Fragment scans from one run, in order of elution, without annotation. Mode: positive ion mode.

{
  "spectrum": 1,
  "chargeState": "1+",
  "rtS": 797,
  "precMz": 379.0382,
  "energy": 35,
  "msms": [[310.0663, 39.50], [310.9668, 100.00]]
}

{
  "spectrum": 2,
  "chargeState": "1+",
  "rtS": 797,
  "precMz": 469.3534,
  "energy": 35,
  "msms": [[243.9391, 31.67], [308.2198, 60.50], [311.2668, 21.30], [337.0558, 31.69], [374.3569, 26.39], [379.1491, 18.15], [381.1203, 67.63], [423.3426, 100.00], [427.2437, 39.18], [452.1271, 37.50]]
}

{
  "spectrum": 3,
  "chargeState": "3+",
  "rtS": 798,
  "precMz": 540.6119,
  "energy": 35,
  "msms": [[300.6703, 14.73], [308.0507, 16.94], [336.2145, 48.80], [337.4370, 14.04], [377.9980, 15.38], [402.1442, 11.77], [411.2018, 72.66], [444.1306, 11.74], [524.3997, 18.62], [736.3674, 100.00]]
}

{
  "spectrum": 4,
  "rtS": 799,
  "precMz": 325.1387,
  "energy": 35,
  "msms": [[146.1115, 63.82], [212.1152, 4.03], [213.1749, 1.50], [261.2360, 1.12], [268.1552, 100.00], [269.2485, 43.33], [278.9832, 1.34], [281.9193, 1.13], [283.9705, 1.10], [307.7393, 58.94]]
}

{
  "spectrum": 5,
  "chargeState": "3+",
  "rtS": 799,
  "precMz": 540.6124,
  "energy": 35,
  "msms": [[310.1423, 29.57], [336.1710, 24.85], [362.1685, 16.74], [379.0227, 12.55], [411.1382, 36.13], [428.4196, 10.13], [510.5187, 12.07], [522.3535, 21.34], [719.9078, 12.37], [736.4672, 100.00]]
}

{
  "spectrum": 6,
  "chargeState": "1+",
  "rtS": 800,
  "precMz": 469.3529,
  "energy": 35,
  "msms": [[232.8680, 32.67], [307.2292, 37.84], [308.1263, 52.93], [340.0331, 81.93], [352.2220, 36.77], [409.0588, 39.62], [412.0827, 100.00], [420.9389, 84.67], [421.8944, 55.47], [451.9598, 45.31]]
}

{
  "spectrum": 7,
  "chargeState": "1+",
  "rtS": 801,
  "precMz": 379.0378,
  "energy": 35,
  "msms": [[309.9198, 32.01], [310.9392, 100.00]]
}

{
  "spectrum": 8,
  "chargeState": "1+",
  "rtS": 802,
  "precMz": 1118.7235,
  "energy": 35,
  "msms": [[850.5518, 100.00]]
}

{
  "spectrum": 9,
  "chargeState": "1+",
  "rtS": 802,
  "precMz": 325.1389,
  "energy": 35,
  "msms": [[146.1904, 56.54], [212.1635, 4.40], [213.1334, 1.01], [261.2437, 1.10], [268.1729, 100.00], [269.1627, 39.26], [307.7423, 59.81]]
}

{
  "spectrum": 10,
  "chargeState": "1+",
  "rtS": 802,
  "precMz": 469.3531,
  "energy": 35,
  "msms": [[307.7424, 84.23], [321.1098, 100.00], [339.9314, 51.51], [349.9255, 41.41], [382.2328, 44.46], [406.8265, 53.86], [412.7046, 72.56], [423.0567, 38.33], [433.1187, 50.73], [451.0025, 93.65]]
}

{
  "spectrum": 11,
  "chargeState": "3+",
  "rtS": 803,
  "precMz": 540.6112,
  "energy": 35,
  "msms": [[307.8536, 13.42], [327.4510, 15.49], [336.1303, 33.06], [351.2478, 8.54], [379.6130, 11.11], [404.7902, 8.88], [408.4269, 10.06], [411.1505, 48.27], [491.5231, 24.73], [736.3904, 100.00]]
}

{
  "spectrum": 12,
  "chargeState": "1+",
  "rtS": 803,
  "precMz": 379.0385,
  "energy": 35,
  "msms": [[309.9716, 32.98], [310.9654, 100.00]]
}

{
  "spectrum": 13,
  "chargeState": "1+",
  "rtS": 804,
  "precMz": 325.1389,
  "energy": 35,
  "msms": [[146.1049, 67.38], [212.2077, 3.87], [261.1045, 2.16], [268.1648, 100.00], [269.2517, 36.84], [306.8519, 9.99], [307.8404, 55.52]]
}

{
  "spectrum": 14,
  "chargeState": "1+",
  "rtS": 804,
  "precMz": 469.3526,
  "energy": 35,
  "msms": [[307.1503, 20.89], [308.2370, 54.74], [335.9930, 55.96], [337.7773, 20.19], [353.1588, 26.49], [365.4041, 76.27], [394.1886, 42.41], [450.5257, 100.00], [451.3521, 24.12], [453.0404, 35.42]]
}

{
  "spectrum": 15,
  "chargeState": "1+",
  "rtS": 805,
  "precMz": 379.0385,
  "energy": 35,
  "msms": [[310.0268, 33.25], [311.0312, 100.00]]
}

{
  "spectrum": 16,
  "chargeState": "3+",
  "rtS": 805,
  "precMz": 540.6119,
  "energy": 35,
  "msms": [[378.2460, 7.70], [411.1558, 26.73], [498.6507, 8.04], [505.8493, 12.52], [520.0165, 9.45], [523.1434, 11.22], [525.7013, 9.14], [680.0303, 10.21], [736.2615, 100.00], [737.0364, 42.65]]
}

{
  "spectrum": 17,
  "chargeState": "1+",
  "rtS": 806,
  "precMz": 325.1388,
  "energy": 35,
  "msms": [[146.1052, 100.00], [212.0507, 2.66], [213.0287, 1.02], [261.0405, 2.02], [268.2012, 88.33], [269.2129, 36.96], [279.0127, 1.09], [306.1484, 1.98], [306.8965, 6.84], [307.7774, 79.35]]
}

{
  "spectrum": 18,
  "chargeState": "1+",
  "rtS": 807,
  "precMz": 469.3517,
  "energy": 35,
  "msms": [[209.2454, 32.93], [323.0404, 67.53], [340.2437, 45.21], [362.8278, 28.30], [379.2325, 56.35], [423.3220, 31.93], [447.3582, 60.01], [450.7852, 74.02], [451.4845, 100.00], [461.1636, 53.91]]
}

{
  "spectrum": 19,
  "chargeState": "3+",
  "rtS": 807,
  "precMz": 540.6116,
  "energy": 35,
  "msms": [[179.3044, 11.10], [307.9807, 13.75], [336.1218, 56.74], [378.2078, 13.67], [411.0975, 100.00], [465.0778, 12.57], [522.3033, 31.67], [582.4120, 14.00], [706.9542, 15.00], [736.2870, 11.27]]
}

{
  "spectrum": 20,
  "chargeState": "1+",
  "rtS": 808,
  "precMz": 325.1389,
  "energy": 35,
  "msms": [[146.1154, 100.00], [212.2156, 3.92], [268.1490, 94.14], [269.2465, 33.94], [278.9065, 1.56], [306.2708, 2.37], [307.1793, 20.73], [307.8431, 72.71]]
}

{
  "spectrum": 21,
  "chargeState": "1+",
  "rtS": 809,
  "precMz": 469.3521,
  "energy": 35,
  "msms": [[236.8880, 41.09], [278.7784, 31.05], [296.9790, 45.41], [308.2629, 42.92], [379.2369, 31.96], [412.3209, 68.46], [429.8863, 32.08], [432.8040, 45.73], [450.9685, 100.00], [452.1599, 57.03]]
}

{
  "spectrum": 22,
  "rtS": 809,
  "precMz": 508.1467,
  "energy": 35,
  "msms": [[181.1243, 2.42], [183.1541, 5.82], [207.1796, 18.33], [225.2525, 57.91], [284.1317, 5.72], [345.2472, 4.62], [345.9779, 20.76], [369.1161, 35.72], [387.0015, 100.00], [489.9680, 13.53]]
}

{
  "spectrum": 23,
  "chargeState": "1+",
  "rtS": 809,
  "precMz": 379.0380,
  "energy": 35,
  "msms": [[309.9889, 31.20], [310.9707, 100.00]]
}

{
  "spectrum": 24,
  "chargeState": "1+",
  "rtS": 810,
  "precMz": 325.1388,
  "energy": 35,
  "msms": [[146.0955, 100.00], [212.1475, 3.24], [268.1320, 72.71], [269.1381, 23.74], [306.3464, 3.30], [306.9925, 8.80], [307.8012, 81.40]]
}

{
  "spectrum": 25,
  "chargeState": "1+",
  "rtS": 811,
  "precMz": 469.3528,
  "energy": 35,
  "msms": [[300.9644, 23.99], [307.2805, 23.02], [308.1725, 100.00], [314.9205, 22.94], [338.3012, 29.76], [344.3464, 23.95], [353.1757, 60.64], [354.0293, 22.66], [412.8459, 68.70], [450.9686, 45.78]]
}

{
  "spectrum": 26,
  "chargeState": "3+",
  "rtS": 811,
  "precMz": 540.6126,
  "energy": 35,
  "msms": [[348.1528, 30.83], [372.5658, 24.23], [411.0608, 48.85], [461.8539, 33.33], [478.5862, 29.39], [497.0926, 31.84], [522.2494, 100.00], [523.4400, 24.77], [527.5514, 51.37], [723.4341, 31.42]]
}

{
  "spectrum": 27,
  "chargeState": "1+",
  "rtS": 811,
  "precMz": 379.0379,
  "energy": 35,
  "msms": [[310.0597, 40.87], [311.0472, 100.00]]
}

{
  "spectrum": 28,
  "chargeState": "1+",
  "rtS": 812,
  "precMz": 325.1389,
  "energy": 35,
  "msms": [[146.1042, 100.00], [212.1929, 2.09], [261.1801, 1.14], [268.2123, 51.42], [269.2635, 20.08], [306.3215, 4.05], [307.2082, 19.76], [307.9546, 77.88]]
}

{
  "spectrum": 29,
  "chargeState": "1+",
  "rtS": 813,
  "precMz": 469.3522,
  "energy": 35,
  "msms": [[197.2152, 22.13], [306.2957, 17.90], [307.1372, 56.40], [308.2131, 100.00], [407.1053, 25.10], [423.0526, 40.43], [423.8050, 16.48], [440.7113, 29.05], [455.1792, 15.69], [467.7919, 18.75]]
}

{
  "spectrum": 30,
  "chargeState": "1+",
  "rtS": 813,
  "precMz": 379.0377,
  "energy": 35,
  "msms": [[310.0946, 45.51], [310.9502, 100.00]]
}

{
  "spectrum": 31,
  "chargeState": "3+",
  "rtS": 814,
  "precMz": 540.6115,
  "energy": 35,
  "msms": [[249.1212, 16.94], [315.1669, 11.91], [359.3320, 16.53], [379.2283, 13.84], [411.2652, 10.21], [482.7648, 9.58], [491.7592, 16.24], [532.3954, 23.03], [736.3077, 45.80], [737.0081, 100.00]]
}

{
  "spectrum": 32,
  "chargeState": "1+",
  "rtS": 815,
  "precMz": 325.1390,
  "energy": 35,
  "msms": [[146.1066, 100.00], [212.2386, 2.27], [268.1984, 76.32], [269.2062, 28.98], [305.2116, 1.31], [307.2542, 13.89], [307.9731, 76.95]]
}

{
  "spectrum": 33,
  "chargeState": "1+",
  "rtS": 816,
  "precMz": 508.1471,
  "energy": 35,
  "msms": [[181.1493, 2.61], [183.1434, 9.11], [207.1490, 17.33], [225.1517, 100.00], [284.1596, 9.67], [345.8129, 48.24], [369.0973, 7.34], [386.3327, 3.21], [386.9358, 21.77], [489.8504, 3.81]]
}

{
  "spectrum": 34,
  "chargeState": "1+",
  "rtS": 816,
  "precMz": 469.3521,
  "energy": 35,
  "msms": [[307.1252, 100.00], [308.3326, 14.21], [350.9838, 27.15], [407.1470, 13.54], [423.0527, 37.70], [424.1774, 20.73], [451.1519, 24.46], [452.2050, 25.05], [455.4886, 33.11], [461.0850, 21.20]]
}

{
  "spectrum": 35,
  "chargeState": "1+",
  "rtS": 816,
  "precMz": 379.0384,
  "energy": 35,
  "msms": [[309.9546, 27.88], [310.9768, 100.00]]
}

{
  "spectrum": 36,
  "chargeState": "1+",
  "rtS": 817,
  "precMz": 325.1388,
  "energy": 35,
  "msms": [[146.1395, 69.53], [211.9844, 2.58], [213.2158, 1.07], [268.1280, 100.00], [269.1850, 50.88], [278.9969, 1.48], [305.2157, 1.04], [307.1631, 6.82], [307.9116, 60.55]]
}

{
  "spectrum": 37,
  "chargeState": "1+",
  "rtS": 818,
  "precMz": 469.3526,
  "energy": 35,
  "msms": [[305.8997, 38.62], [307.1682, 100.00], [370.7189, 47.75], [404.7062, 33.52], [412.3985, 43.38], [415.7103, 43.75], [423.1120, 66.11], [436.9988, 36.45], [451.2857, 39.84], [455.8140, 41.89]]
}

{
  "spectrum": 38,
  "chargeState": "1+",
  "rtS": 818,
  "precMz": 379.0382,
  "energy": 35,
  "msms": [[309.9633, 30.37], [310.9433, 100.00]]
}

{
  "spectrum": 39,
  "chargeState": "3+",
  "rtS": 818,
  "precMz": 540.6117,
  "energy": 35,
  "msms": [[336.0403, 66.50], [393.8992, 79.79], [410.9085, 34.06], [411.7449, 34.25], [491.4165, 71.44], [498.8929, 47.49], [522.5584, 47.66], [710.0163, 100.00], [736.4045, 73.49], [737.4562, 44.78]]
}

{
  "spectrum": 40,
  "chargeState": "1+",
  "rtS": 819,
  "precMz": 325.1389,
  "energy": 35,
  "msms": [[146.1419, 100.00], [212.1342, 1.71], [268.1594, 51.27], [269.2127, 18.20], [307.2313, 15.71], [307.9517, 71.39]]
}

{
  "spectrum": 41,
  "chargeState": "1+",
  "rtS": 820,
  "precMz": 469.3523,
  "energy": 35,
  "msms": [[307.1482, 64.70], [332.9478, 29.86], [340.0624, 23.14], [387.8949, 31.23], [394.2451, 74.66], [412.6594, 31.62], [423.0309, 61.43], [423.9390, 38.31], [450.9466, 100.00], [452.2477, 32.76]]
}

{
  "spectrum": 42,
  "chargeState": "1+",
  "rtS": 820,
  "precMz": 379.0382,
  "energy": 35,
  "msms": [[309.9323, 31.67], [310.9204, 100.00]]
}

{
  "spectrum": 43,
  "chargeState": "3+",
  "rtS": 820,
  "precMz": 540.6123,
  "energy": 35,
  "msms": [[263.3320, 28.05], [367.2480, 27.08], [425.3862, 42.29], [453.1238, 22.25], [482.0936, 48.71], [522.7820, 28.05], [710.0714, 36.28], [736.4678, 100.00], [806.6878, 38.67], [807.9879, 50.54]]
}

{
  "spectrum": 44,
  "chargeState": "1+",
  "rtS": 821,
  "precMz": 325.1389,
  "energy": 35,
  "msms": [[146.1429, 100.00], [268.2140, 14.10], [269.3168, 5.87], [307.2528, 14.50], [307.9529, 71.68]]
}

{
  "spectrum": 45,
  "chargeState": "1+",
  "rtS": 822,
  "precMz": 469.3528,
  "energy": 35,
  "msms": [[307.0154, 35.57], [335.1367, 69.82], [351.1119, 50.63], [389.3471, 27.29], [422.9126, 28.22], [424.0460, 55.96], [428.0664, 26.59], [429.3343, 26.22], [451.1225, 100.00], [453.2323, 53.56]]
}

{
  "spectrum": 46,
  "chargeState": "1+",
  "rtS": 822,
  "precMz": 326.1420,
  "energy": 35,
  "msms": [[146.1422, 65.09], [147.1408, 75.73], [268.3377, 20.86], [269.2748, 93.31], [270.2765, 41.53], [282.1108, 47.41], [284.7469, 6.16], [308.0471, 43.33], [308.8351, 100.00], [314.3472, 7.27]]
}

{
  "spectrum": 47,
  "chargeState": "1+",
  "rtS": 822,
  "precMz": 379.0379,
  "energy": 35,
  "msms": [[309.9893, 31.13], [310.9833, 100.00]]
}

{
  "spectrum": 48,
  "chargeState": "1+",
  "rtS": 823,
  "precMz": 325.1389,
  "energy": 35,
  "msms": [[146.1092, 100.00], [268.1934, 5.22], [269.3316, 3.12], [307.3298, 16.42], [307.9897, 71.88]]
}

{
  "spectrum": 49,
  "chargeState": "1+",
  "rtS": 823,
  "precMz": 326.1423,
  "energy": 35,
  "msms": [[146.1310, 23.10], [147.1244, 33.23], [213.1801, 5.47], [233.0188, 2.51], [268.3088, 18.68], [269.2167, 100.00], [270.2355, 13.01], [279.9875, 3.48], [282.1443, 18.97], [308.7046, 67.53]]
}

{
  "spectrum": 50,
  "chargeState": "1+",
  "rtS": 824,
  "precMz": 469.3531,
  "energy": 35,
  "msms": [[147.9576, 16.56], [239.1198, 14.95], [277.8568, 29.52], [307.0708, 23.50], [335.0566, 32.91], [340.1978, 22.09], [395.8776, 34.47], [405.3415, 32.76], [412.7536, 29.35], [451.1939, 100.00]]
}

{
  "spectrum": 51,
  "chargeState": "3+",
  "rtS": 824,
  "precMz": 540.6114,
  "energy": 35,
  "msms": [[379.1931, 27.81], [397.3165, 15.34], [411.0038, 55.08], [412.2203, 19.12], [448.3589, 21.06], [478.1319, 25.39], [502.9815, 30.91], [522.6592, 100.00], [611.5262, 16.02], [736.4116, 69.73]]
}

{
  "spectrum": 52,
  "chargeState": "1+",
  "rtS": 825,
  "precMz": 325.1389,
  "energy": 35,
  "msms": [[146.0897, 100.00], [268.2005, 11.04], [269.2531, 4.68], [305.8599, 2.65], [306.9479, 9.74], [307.8384, 92.72]]
}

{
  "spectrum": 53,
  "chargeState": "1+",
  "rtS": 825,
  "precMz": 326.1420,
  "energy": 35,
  "msms": [[146.1650, 11.21], [213.0465, 4.26], [215.1198, 3.59], [268.2396, 27.81], [269.2300, 100.00], [270.2796, 34.55], [281.9615, 42.77], [283.0361, 4.62], [308.3650, 13.49], [309.0745, 20.47]]
}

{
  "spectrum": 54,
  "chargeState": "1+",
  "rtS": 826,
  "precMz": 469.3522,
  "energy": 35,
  "msms": [[235.1379, 21.36], [284.1687, 14.90], [307.1511, 27.47], [314.0005, 23.82], [321.1221, 17.42], [409.0402, 13.90], [441.7657, 17.65], [451.1812, 100.00], [452.1174, 18.82], [454.8907, 20.08]]
}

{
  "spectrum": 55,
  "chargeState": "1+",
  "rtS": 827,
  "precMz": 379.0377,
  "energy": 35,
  "msms": [[310.0673, 41.26], [310.9956, 100.00]]
}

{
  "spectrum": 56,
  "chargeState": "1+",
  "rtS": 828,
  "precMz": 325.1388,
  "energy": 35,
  "msms": [[146.1384, 100.00], [212.1760, 2.76], [261.0380, 1.12], [268.1976, 67.58], [269.2114, 35.25], [282.0413, 1.36], [305.1785, 1.57], [307.0712, 26.44], [308.0079, 66.06]]
}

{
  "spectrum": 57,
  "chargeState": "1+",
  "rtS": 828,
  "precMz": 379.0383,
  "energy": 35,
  "msms": [[310.0340, 34.23], [310.9883, 100.00]]
}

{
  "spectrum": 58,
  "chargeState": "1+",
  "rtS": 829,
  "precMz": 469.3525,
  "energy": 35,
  "msms": [[288.9726, 15.33], [307.0798, 89.89], [321.2413, 15.55], [398.3456, 38.21], [408.7084, 31.52], [423.1333, 33.18], [423.9734, 20.29], [451.1421, 40.45], [452.3311, 100.00], [460.3257, 45.43]]
}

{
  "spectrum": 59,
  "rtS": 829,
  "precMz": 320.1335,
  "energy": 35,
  "msms": [[112.0956, 1.76], [140.1434, 11.79], [141.1472, 1.51], [158.0803, 6.68], [238.2388, 1.44], [246.2751, 2.46], [266.1838, 2.45], [272.8038, 1.28], [284.1563, 17.68], [302.1830, 100.00]]
}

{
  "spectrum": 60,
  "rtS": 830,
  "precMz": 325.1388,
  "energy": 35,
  "msms": [[184.1874, 1.15], [212.1464, 4.54], [268.2039, 100.00], [269.2088, 55.71], [279.0811, 1.96], [282.1072, 2.69], [307.2643, 8.83], [307.9918, 15.17], [315.9262, 1.35]]
}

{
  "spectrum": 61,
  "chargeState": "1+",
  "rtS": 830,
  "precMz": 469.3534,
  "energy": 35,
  "msms": [[261.1278, 43.26], [265.2232, 24.12], [306.2021, 54.49], [306.9160, 87.16], [313.8701, 25.95], [320.8166, 78.47], [335.1770, 48.17], [363.1793, 100.00], [423.1584, 46.58], [450.7414, 49.80]]
}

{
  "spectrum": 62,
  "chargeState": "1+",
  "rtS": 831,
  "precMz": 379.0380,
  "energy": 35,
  "msms": [[310.0506, 34.42], [311.0042, 100.00]]
}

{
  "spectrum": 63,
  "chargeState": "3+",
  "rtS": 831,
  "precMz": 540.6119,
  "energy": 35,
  "msms": [[411.1689, 100.00], [415.7704, 78.42], [421.0372, 51.07], [491.3210, 44.17], [514.3019, 65.77], [522.3718, 52.20], [523.0167, 56.59], [701.2508, 62.21], [729.3047, 43.24], [736.4379, 92.97]]
}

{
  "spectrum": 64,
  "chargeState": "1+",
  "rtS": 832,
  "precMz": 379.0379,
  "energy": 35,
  "msms": [[309.9211, 29.79], [311.0007, 100.00]]
}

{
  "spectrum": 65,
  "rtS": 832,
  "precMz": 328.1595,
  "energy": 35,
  "msms": [[103.1340, 11.70], [149.1271, 40.94], [166.0078, 44.09], [283.9863, 13.42], [310.7403, 100.00]]
}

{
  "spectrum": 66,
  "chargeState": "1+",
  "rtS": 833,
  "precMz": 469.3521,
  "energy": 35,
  "msms": [[244.0092, 33.57], [261.0335, 100.00], [289.1948, 34.64], [306.6923, 52.98], [322.9102, 30.27], [335.1622, 28.17], [416.2826, 24.51], [422.9991, 80.03], [447.1652, 24.35], [450.9112, 46.29]]
}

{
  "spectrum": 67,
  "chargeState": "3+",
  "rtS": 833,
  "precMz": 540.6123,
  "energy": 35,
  "msms": [[225.1612, 19.41], [411.3987, 50.59], [452.1984, 20.36], [494.1198, 21.06], [496.4042, 20.08], [523.0752, 33.84], [679.6585, 22.89], [693.1196, 22.81], [736.3408, 100.00], [737.1267, 39.79]]
}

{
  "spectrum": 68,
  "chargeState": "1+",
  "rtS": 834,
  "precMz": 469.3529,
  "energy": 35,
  "msms": [[261.0799, 18.58], [307.1461, 100.00], [308.1568, 22.33], [335.0455, 34.30], [338.4025, 24.23], [396.4445, 43.26], [402.8193, 29.27], [450.9117, 53.71], [451.9973, 20.32], [458.2964, 17.31]]
}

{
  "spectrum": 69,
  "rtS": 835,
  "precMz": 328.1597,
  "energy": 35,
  "msms": [[118.1414, 30.47], [148.1645, 18.68], [149.0925, 53.22], [166.0818, 90.72], [250.9374, 1.79], [252.0166, 1.42], [284.1205, 22.06], [309.2666, 6.60], [310.0227, 18.91], [310.7614, 100.00]]
}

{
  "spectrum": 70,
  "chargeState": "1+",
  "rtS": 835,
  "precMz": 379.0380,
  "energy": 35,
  "msms": [[309.9514, 31.88], [310.9418, 100.00]]
}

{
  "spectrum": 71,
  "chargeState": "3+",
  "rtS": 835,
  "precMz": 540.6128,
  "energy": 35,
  "msms": [[169.4426, 11.06], [411.1762, 13.23], [421.4256, 14.58], [467.3986, 10.36], [491.4333, 32.08], [511.4820, 30.66], [523.3702, 20.01], [736.2908, 100.00], [737.0489, 12.79], [919.7427, 8.87]]
}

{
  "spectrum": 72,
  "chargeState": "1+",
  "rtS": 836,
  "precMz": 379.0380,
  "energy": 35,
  "msms": [[310.0018, 31.69], [311.0160, 100.00]]
}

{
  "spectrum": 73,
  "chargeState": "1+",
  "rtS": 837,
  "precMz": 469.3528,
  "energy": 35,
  "msms": [[318.8439, 32.67], [335.1296, 96.83], [380.6734, 61.13], [396.0771, 37.16], [421.6972, 58.40], [439.3089, 28.42], [451.1129, 96.48], [452.1662, 43.43], [457.4361, 100.00], [460.3632, 81.54]]
}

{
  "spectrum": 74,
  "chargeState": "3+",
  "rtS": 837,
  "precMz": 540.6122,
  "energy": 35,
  "msms": [[315.1996, 56.54], [379.2680, 73.68], [383.5347, 49.17], [425.3784, 42.26], [442.2585, 31.18], [447.9505, 42.31], [462.1293, 32.40], [463.1249, 38.48], [522.9743, 34.99], [736.4202, 100.00]]
}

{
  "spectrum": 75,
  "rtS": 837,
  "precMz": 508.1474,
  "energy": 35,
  "msms": [[183.0373, 7.95], [207.1088, 20.73], [209.2002, 2.54], [225.1782, 100.00], [284.0934, 7.93], [345.8107, 59.08], [369.0381, 8.20], [386.8665, 28.00], [489.5221, 2.49], [490.1649, 4.52]]
}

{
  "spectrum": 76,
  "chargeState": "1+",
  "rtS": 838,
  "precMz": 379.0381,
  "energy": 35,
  "msms": [[309.9761, 27.51], [310.9838, 100.00]]
}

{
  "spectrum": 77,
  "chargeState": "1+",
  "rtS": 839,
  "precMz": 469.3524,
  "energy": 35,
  "msms": [[288.3263, 19.67], [314.8467, 35.86], [338.3957, 25.76], [354.9267, 16.26], [371.1359, 53.66], [423.3430, 31.49], [424.0164, 35.08], [441.0931, 69.24], [451.1765, 100.00], [454.2346, 18.79]]
}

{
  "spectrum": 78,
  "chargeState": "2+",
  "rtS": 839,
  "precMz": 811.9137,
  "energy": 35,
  "msms": [[666.2476, 8.97], [680.2925, 40.19], [681.1198, 13.06], [722.8636, 7.76], [736.9797, 100.00], [737.9528, 10.03], [788.3265, 14.64], [789.0639, 7.51], [802.2578, 6.68], [1165.5619, 15.60]]
}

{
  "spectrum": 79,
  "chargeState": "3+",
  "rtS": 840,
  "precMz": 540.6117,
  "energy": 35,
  "msms": [[283.2458, 70.21], [328.1553, 51.22], [332.3356, 59.47], [379.0833, 66.65], [393.2585, 65.77], [407.0724, 46.90], [477.1675, 56.45], [522.0921, 100.00], [574.8625, 49.10], [736.3711, 57.76]]
}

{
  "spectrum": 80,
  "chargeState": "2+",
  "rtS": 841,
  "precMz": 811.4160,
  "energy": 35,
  "msms": [[666.1435, 11.04], [680.0977, 48.85], [681.0019, 9.04], [722.6428, 10.80], [736.5928, 100.00], [737.4703, 20.39], [788.1046, 16.25], [793.1917, 7.81], [1164.4780, 14.50], [1165.6031, 9.51]]
}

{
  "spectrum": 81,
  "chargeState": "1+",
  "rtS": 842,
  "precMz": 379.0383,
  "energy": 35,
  "msms": [[310.0374, 34.64], [311.0031, 100.00]]
}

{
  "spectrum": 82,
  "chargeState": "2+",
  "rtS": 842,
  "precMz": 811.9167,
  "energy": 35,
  "msms": [[666.5610, 9.56], [680.4500, 46.68], [723.0064, 12.34], [736.9960, 100.00], [738.0361, 6.19], [788.5845, 13.83], [802.2645, 5.91], [1164.5427, 5.51], [1165.5671, 12.77], [1166.5415, 7.70]]
}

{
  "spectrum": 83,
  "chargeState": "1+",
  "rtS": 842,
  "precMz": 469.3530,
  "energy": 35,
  "msms": [[308.2357, 35.28], [348.1136, 41.97], [364.0865, 27.56], [381.0279, 25.73], [387.7076, 74.37], [395.8217, 27.86], [424.2440, 40.75], [433.1583, 25.68], [450.8027, 100.00], [459.6505, 61.52]]
}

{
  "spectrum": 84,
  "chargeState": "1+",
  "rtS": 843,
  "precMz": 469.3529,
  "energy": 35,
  "msms": [[279.9444, 20.32], [306.9220, 20.81], [334.8730, 22.96], [399.0232, 17.53], [425.1358, 27.78], [427.9830, 42.94], [450.9579, 100.00], [452.1343, 29.64], [457.8178, 30.20], [460.0125, 35.38]]
}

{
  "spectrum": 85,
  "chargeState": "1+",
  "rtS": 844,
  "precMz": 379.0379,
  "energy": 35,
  "msms": [[309.9799, 31.35], [310.9471, 100.00]]
}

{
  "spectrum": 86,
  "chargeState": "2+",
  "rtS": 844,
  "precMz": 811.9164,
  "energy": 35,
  "msms": [[666.2684, 12.92], [680.3339, 53.37], [681.1298, 17.19], [722.8577, 11.80], [736.8216, 100.00], [737.6134, 53.22], [788.3569, 12.99], [789.1218, 11.71], [1164.6577, 11.46], [1165.5802, 19.73]]
}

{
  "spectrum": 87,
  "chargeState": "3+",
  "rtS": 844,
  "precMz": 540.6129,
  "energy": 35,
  "msms": [[379.1924, 23.05], [405.3975, 9.03], [426.2678, 7.79], [450.4769, 10.80], [477.0196, 12.18], [495.0809, 10.46], [522.2245, 12.68], [523.2009, 20.42], [736.8686, 100.00], [809.3968, 9.59]]
}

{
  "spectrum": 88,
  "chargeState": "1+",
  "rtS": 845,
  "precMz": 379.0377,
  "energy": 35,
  "msms": [[310.0136, 34.69], [310.9779, 100.00]]
}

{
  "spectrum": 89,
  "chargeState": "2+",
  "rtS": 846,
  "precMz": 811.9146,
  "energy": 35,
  "msms": [[666.2730, 9.36], [680.2682, 38.26], [681.0318, 14.10], [722.8134, 7.27], [736.9644, 100.00], [737.9475, 9.84], [788.5648, 18.26], [793.9824, 6.13], [1066.5333, 6.45], [1165.5916, 13.82]]
}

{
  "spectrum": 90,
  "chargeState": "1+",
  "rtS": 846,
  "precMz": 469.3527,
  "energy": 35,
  "msms": [[305.7054, 69.97], [307.1203, 100.00], [318.2990, 24.40], [364.3842, 24.50], [388.2336, 28.49], [405.2546, 42.60], [424.5060, 20.72], [431.1715, 22.99], [450.8727, 63.28], [460.0313, 67.92]]
}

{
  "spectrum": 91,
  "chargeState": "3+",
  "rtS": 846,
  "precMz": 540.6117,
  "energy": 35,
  "msms": [[314.7740, 11.30], [331.9717, 8.94], [378.4506, 10.55], [379.2182, 44.53], [450.9769, 13.66], [491.4872, 24.19], [498.1937, 12.10], [509.3162, 11.83], [736.3854, 100.00], [737.0341, 80.42]]
}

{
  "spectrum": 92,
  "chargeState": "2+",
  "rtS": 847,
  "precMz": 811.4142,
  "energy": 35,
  "msms": [[666.1508, 13.37], [680.1690, 48.97], [680.8806, 10.00], [722.8159, 12.78], [736.3216, 26.25], [736.9913, 100.00], [788.3426, 16.31], [793.4452, 9.83], [1164.5457, 9.25], [1165.5820, 12.87]]
}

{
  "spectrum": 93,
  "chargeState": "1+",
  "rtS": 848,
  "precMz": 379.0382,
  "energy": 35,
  "msms": [[309.9979, 34.55], [310.9654, 100.00]]
}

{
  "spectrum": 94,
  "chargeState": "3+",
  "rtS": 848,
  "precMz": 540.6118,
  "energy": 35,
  "msms": [[302.0835, 25.42], [340.0394, 15.54], [379.2681, 100.00], [421.1614, 34.99], [469.6663, 22.88], [497.4636, 31.52], [522.6228, 19.80], [523.3268, 16.37], [524.2373, 15.81], [736.4542, 33.06]]
}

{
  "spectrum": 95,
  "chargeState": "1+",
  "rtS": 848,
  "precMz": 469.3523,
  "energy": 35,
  "msms": [[264.1684, 31.35], [307.1763, 53.66], [350.4104, 69.43], [351.1204, 50.59], [368.2035, 35.77], [424.0806, 49.07], [426.5147, 34.40], [433.4221, 53.32], [450.8154, 100.00], [454.2260, 29.39]]
}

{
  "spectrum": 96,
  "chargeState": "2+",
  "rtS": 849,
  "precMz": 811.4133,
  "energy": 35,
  "msms": [[666.2503, 10.44], [680.2209, 46.36], [680.9626, 9.52], [722.8343, 10.47], [736.7010, 100.00], [737.4799, 24.52], [788.2103, 14.31], [793.6238, 8.45], [1164.4868, 10.04], [1165.5657, 14.99]]
}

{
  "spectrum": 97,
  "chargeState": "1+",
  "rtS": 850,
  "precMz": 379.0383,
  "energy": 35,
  "msms": [[309.9697, 30.08], [310.9861, 100.00]]
}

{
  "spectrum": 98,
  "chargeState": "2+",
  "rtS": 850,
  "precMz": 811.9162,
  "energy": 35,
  "msms": [[666.5820, 15.88], [680.2540, 52.78], [681.0190, 20.86], [722.8135, 12.68], [736.7368, 100.00], [737.4767, 64.45], [788.6285, 27.71], [793.6725, 13.53], [802.3020, 12.21], [1165.5840, 21.58]]
}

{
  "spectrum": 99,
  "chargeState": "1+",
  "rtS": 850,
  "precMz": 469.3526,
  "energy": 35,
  "msms": [[233.0042, 50.29], [307.0478, 72.71], [313.2444, 35.40], [343.1820, 100.00], [354.8911, 85.64], [406.3833, 75.88], [412.0197, 38.26], [425.0502, 49.27], [451.9617, 42.85], [460.5525, 43.73]]
}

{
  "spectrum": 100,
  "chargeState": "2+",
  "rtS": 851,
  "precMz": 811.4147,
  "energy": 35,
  "msms": [[666.1804, 11.44], [680.1065, 41.09], [680.9429, 8.67], [722.7399, 12.67], [736.7148, 100.00], [737.5052, 17.79], [788.1639, 19.69], [793.6057, 8.54], [1164.5703, 13.83], [1165.6592, 15.88]]
}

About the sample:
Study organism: Brassica oleracea var. capitata
Acquired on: LTQ-FT (Thermo Fisher Scientific)
Run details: tissue: leaf; cultivar: YR Tenkuu; organism: Brassica oleracea var. capitata
Title: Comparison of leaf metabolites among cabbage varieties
